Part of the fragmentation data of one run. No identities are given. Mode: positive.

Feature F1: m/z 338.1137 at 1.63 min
{"masses": [170.197, 192.046, 202.014, 218.013, 247.084, 249.063, 251.090, 252.018, 258.989, 294.234, 301.219, 306.003, 310.016, 320.190, 326.940, 331.214, 336.203, 336.232], "heights": [51, 45, 49, 39, 39, 51, 61, 45, 53, 49, 43, 53, 39, 51, 73, 100, 76, 82]}

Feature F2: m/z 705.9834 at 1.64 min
{"masses": [89.068, 393.963, 431.007, 528.014, 562.023, 582.006, 582.046, 586.025, 602.018, 639.980, 641.004, 643.890, 643.955, 644.012, 645.017, 669.825, 675.110, 705.981], "heights": [3, 3, 3, 3, 3, 7, 6, 3, 11, 4, 5, 5, 8, 100, 13, 3, 4, 37]}

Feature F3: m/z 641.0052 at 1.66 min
{"masses": [170.051, 333.983, 338.103, 341.894, 353.952, 373.960, 477.968, 512.307, 541.959, 562.001, 568.855, 582.029, 601.957, 602.029, 622.028, 628.879, 633.909, 641.008], "heights": [7, 7, 8, 8, 8, 8, 7, 11, 9, 12, 8, 10, 11, 36, 9, 8, 8, 100]}

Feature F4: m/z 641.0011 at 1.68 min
{"masses": [126.058, 191.948, 221.036, 269.933, 290.937, 323.166, 369.926, 393.972, 423.282, 517.998, 525.915, 582.016, 582.156, 600.425, 601.336, 602.023, 604.021, 641.005], "heights": [8, 8, 8, 8, 8, 8, 8, 13, 10, 11, 8, 10, 10, 10, 9, 43, 19, 100]}

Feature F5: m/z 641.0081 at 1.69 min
{"masses": [140.984, 149.055, 194.928, 219.948, 246.920, 336.388, 352.945, 392.989, 427.421, 540.016, 560.977, 602.029, 603.034, 619.977, 631.495, 637.973, 639.287, 641.007], "heights": [5, 4, 3, 4, 5, 5, 4, 4, 5, 5, 6, 41, 5, 4, 4, 6, 4, 100]}

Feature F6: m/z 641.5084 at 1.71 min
{"masses": [173.972, 208.239, 250.013, 393.964, 419.165, 435.715, 459.986, 517.978, 518.041, 520.003, 542.001, 570.915, 581.942, 582.999, 602.024, 602.999, 637.981, 641.510], "heights": [9, 12, 12, 10, 10, 10, 10, 10, 13, 13, 17, 10, 16, 15, 100, 9, 13, 34]}

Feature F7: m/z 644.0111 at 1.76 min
{"masses": [260.950, 274.927, 285.953, 328.999, 336.149, 357.223, 359.176, 371.961, 435.508, 484.295, 585.197, 602.018, 622.035, 623.283, 639.967, 641.004, 641.506, 644.010], "heights": [1, 1, 1, 1, 1, 1, 1, 1, 1, 1, 1, 10, 2, 1, 1, 14, 3, 100]}

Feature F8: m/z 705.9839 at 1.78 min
{"masses": [131.001, 247.951, 324.939, 345.061, 360.921, 395.981, 475.993, 602.026, 603.027, 622.035, 644.013, 645.013, 645.938, 658.224, 660.023, 677.993, 686.032, 705.980], "heights": [5, 5, 5, 6, 5, 6, 6, 7, 5, 11, 100, 21, 5, 5, 6, 5, 5, 46]}

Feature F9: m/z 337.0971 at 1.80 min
{"masses": [100.022, 141.050, 145.098, 149.054, 165.047, 176.113, 176.989, 178.031, 189.115, 193.005, 206.116, 222.066, 278.937, 281.088, 284.326, 320.154, 334.968, 335.148], "heights": [100, 65, 53, 44, 81, 70, 58, 65, 63, 49, 77, 47, 58, 56, 63, 53, 47, 74]}

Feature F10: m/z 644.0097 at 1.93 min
{"masses": [226.970, 246.924, 254.927, 269.078, 284.962, 337.197, 423.097, 435.979, 439.980, 562.011, 582.021, 584.551, 590.538, 602.027, 637.975, 640.998, 641.505, 644.010], "heights": [2, 2, 3, 2, 2, 2, 2, 2, 2, 2, 3, 2, 2, 10, 2, 20, 4, 100]}

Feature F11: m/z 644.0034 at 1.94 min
{"masses": [264.911, 363.190, 373.885, 455.994, 459.532, 497.995, 501.996, 556.552, 569.455, 582.015, 589.405, 594.903, 602.030, 640.901, 640.939, 641.005, 641.492, 644.012], "heights": [1, 1, 1, 1, 2, 2, 1, 1, 2, 3, 1, 1, 6, 1, 1, 19, 4, 100]}

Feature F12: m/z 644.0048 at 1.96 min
{"masses": [183.002, 244.924, 248.975, 293.931, 366.081, 415.909, 458.956, 518.014, 541.995, 562.021, 602.021, 617.967, 622.026, 641.002, 641.502, 641.997, 642.037, 644.011], "heights": [2, 1, 2, 1, 2, 1, 1, 1, 2, 2, 13, 2, 2, 25, 8, 2, 2, 100]}

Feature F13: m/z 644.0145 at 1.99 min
{"masses": [254.946, 288.993, 479.524, 517.993, 538.000, 539.021, 540.008, 542.018, 562.007, 601.963, 602.024, 603.025, 617.955, 622.027, 637.984, 641.005, 641.507, 644.013], "heights": [4, 3, 3, 3, 4, 3, 4, 4, 3, 4, 15, 4, 4, 3, 4, 33, 8, 100]}

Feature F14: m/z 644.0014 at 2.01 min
{"masses": [149.061, 243.956, 278.073, 287.949, 308.297, 337.101, 351.377, 373.926, 416.800, 577.910, 582.000, 583.037, 602.022, 611.465, 622.021, 626.155, 641.003, 641.509], "heights": [7, 8, 7, 7, 7, 9, 7, 7, 8, 7, 9, 7, 51, 8, 14, 7, 100, 19]}

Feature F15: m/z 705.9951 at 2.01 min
{"masses": [176.903, 274.929, 351.992, 365.439, 387.053, 404.067, 409.140, 413.979, 444.441, 469.671, 517.999, 519.068, 602.014, 606.238, 622.028, 643.661, 644.013, 645.008], "heights": [5, 5, 7, 6, 6, 5, 7, 8, 5, 7, 12, 5, 8, 7, 13, 7, 100, 13]}

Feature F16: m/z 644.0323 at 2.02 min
{"masses": [231.094, 290.014, 309.953, 386.812, 455.991, 501.981, 519.999, 562.003, 582.018, 602.018, 603.037, 603.260, 617.983, 637.969, 641.000, 641.505, 641.945, 642.016], "heights": [16, 16, 22, 17, 13, 14, 21, 18, 16, 69, 37, 21, 19, 25, 100, 49, 16, 15]}

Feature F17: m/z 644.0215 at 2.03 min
{"masses": [280.084, 324.005, 363.210, 373.962, 392.085, 405.249, 504.113, 542.016, 582.004, 590.939, 602.030, 603.025, 622.029, 637.971, 641.007, 641.502, 641.986, 644.013], "heights": [1, 1, 2, 3, 1, 1, 2, 2, 2, 1, 9, 1, 3, 2, 23, 7, 2, 100]}

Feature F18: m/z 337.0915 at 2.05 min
{"masses": [84.961, 96.949, 110.065, 176.044, 189.067, 217.128, 226.030, 228.969, 242.017, 259.068, 277.019, 284.952, 285.955, 306.144, 326.097, 331.211, 332.214, 334.979], "heights": [39, 54, 41, 42, 53, 54, 46, 49, 49, 54, 42, 46, 39, 53, 51, 100, 64, 46]}

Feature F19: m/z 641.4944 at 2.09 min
{"masses": [205.954, 216.072, 289.945, 297.985, 307.862, 393.980, 419.986, 497.988, 519.994, 539.998, 540.044, 541.034, 562.014, 582.009, 598.977, 602.021, 639.964, 641.499], "heights": [15, 17, 18, 15, 18, 17, 16, 16, 21, 35, 18, 15, 52, 27, 18, 100, 21, 76]}

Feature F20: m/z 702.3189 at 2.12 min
{"masses": [144.063, 205.088, 218.133, 264.147, 297.992, 389.970, 393.970, 410.202, 411.205, 461.945, 509.048, 518.006, 538.005, 602.023, 622.038, 631.385, 644.009, 702.315], "heights": [10, 11, 16, 29, 15, 11, 11, 33, 10, 11, 11, 12, 10, 33, 14, 10, 100, 30]}

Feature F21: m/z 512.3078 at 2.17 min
{"masses": [90.863, 169.132, 186.070, 197.125, 198.131, 208.090, 215.139, 217.114, 234.039, 234.118, 253.130, 277.094, 288.148, 296.196, 297.214, 317.192, 416.699, 512.307], "heights": [8, 39, 9, 34, 11, 9, 9, 27, 8, 10, 10, 10, 11, 48, 8, 8, 10, 100]}

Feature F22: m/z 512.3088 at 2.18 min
{"masses": [108.043, 121.101, 126.049, 144.071, 169.130, 171.114, 197.124, 204.087, 217.113, 219.120, 245.176, 288.158, 296.196, 297.201, 316.181, 385.209, 393.252, 512.305], "heights": [12, 8, 13, 8, 58, 10, 52, 19, 79, 10, 10, 9, 40, 15, 9, 10, 11, 100]}

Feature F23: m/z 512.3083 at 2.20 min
{"masses": [129.907, 169.131, 170.136, 186.077, 197.127, 204.104, 217.119, 218.126, 296.195, 297.206, 316.185, 330.092, 385.209, 454.514, 457.091, 489.666, 510.315, 512.307], "heights": [12, 47, 7, 8, 48, 12, 89, 9, 59, 10, 17, 9, 16, 9, 8, 9, 8, 100]}

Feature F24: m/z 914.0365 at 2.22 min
{"masses": [169.130, 240.251, 292.932, 293.012, 294.013, 294.686, 295.008, 301.988, 302.886, 311.030, 475.496, 560.089, 597.017, 605.028, 644.012, 690.515, 778.720, 795.941], "heights": [5, 4, 6, 100, 10, 5, 10, 5, 5, 9, 5, 6, 5, 5, 13, 5, 5, 5]}

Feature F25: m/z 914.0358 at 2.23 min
{"masses": [293.012, 294.009, 295.011, 311.018, 443.443, 474.351, 564.973, 583.467, 598.902, 607.068, 622.029, 644.001, 646.682, 648.104, 700.739, 746.493, 749.346, 777.518], "heights": [100, 10, 9, 4, 5, 5, 4, 4, 6, 4, 11, 14, 5, 4, 4, 6, 5, 5]}

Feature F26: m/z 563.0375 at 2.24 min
{"masses": [253.993, 267.701, 271.032, 293.012, 294.010, 295.007, 296.119, 302.242, 302.910, 307.045, 309.151, 311.025, 337.107, 442.038, 451.985, 457.196, 477.024, 487.564], "heights": [3, 3, 5, 100, 14, 10, 4, 2, 3, 3, 3, 5, 2, 2, 2, 2, 2, 3]}

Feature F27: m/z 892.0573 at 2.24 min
{"masses": [156.011, 157.011, 245.938, 246.982, 271.030, 272.034, 273.028, 289.938, 291.935, 375.021, 395.968, 455.987, 475.997, 477.983, 540.010, 622.029, 623.029, 624.036], "heights": [22, 4, 5, 3, 57, 7, 10, 5, 4, 4, 3, 3, 4, 12, 10, 100, 25, 3]}

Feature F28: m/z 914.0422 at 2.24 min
{"masses": [169.130, 271.041, 293.011, 294.028, 311.027, 366.982, 450.057, 501.886, 506.333, 533.966, 542.006, 547.526, 604.343, 614.074, 644.010, 691.003, 711.508, 727.012], "heights": [7, 9, 100, 8, 14, 7, 7, 7, 7, 8, 7, 8, 8, 8, 16, 8, 7, 7]}

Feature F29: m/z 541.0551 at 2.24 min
{"masses": [156.013, 157.015, 169.048, 187.019, 189.055, 195.972, 211.028, 259.049, 270.949, 271.031, 273.033, 273.171, 301.042, 356.112, 362.966, 377.136, 451.515, 512.970], "heights": [28, 10, 6, 6, 8, 7, 7, 6, 11, 100, 13, 6, 8, 6, 6, 7, 7, 7]}

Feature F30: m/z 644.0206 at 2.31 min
{"masses": [204.088, 215.041, 331.951, 351.040, 437.929, 442.913, 464.028, 466.809, 496.924, 517.994, 601.940, 601.990, 602.025, 639.965, 641.008, 641.234, 641.509, 642.015], "heights": [17, 14, 18, 16, 16, 20, 14, 16, 15, 13, 14, 42, 83, 20, 100, 16, 28, 20]}

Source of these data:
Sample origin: Homo sapiens
MS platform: impact
Study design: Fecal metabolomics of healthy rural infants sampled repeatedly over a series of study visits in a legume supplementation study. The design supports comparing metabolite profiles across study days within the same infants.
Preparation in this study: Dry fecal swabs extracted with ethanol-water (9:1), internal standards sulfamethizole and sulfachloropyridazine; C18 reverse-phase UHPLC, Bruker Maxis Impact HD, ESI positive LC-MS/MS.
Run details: material: feces; method: C18 reverse phase, ESI positive, Maxis Impact HD; time: day 24; clinical group: healthy; extract: ethanol-water (9:1)
Data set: Malawi Legume Study
Tags: Stool, metabolomics
Repository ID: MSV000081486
